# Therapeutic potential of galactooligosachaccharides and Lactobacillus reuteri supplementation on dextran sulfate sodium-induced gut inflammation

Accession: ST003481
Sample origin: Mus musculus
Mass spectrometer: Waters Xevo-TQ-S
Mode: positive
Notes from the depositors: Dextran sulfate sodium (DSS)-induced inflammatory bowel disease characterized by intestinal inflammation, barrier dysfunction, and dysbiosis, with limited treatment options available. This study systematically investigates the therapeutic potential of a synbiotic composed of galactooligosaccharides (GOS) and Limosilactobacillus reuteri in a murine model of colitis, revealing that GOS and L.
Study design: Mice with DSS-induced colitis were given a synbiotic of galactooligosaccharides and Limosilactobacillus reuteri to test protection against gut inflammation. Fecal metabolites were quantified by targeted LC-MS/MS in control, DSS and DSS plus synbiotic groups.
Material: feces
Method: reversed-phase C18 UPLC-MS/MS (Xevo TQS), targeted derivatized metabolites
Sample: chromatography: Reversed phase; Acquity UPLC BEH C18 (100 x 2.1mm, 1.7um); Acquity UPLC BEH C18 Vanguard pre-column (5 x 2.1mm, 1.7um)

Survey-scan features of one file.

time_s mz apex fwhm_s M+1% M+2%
74 239.020 6.1e3 1 - -
78 121.900 6.1e3 2 - -
82 225.010 9.1e3 3 - -
83 239.010 4.1e3 1 - -
84 255.010 1.9e4 3 - -
85 300.200 1.0e5 7 - -
87 121.900 1.1e4 2 - -
87 255.020 5.0e3 2 - -
89 225.030 8.1e5 7 - -
90 225.010 1.1e5 4 - -
91 255.020 9.3e3 3 - -
94 225.020 7.3e4 3 - -
96 239.010 6.0e4 3 - -
99 255.020 2.4e4 2 - -
100 121.900 1.3e6 2 - -
101 225.020 9.2e3 4 - -
102 300.200 4.3e5 4 - -
103 239.010 1.7e4 1 - -
103 297.200 4.1e5 5 - -
104 225.030 1.9e6 4 - -
107 239.020 1.1e6 6 - -
110 255.010 3.6e5 15 - -
113 239.010 1.3e4 3 - -
116 225.020 1.4e4 3 - -
118 255.010 3.1e4 3 - -
121 239.010 8.3e3 3 - -
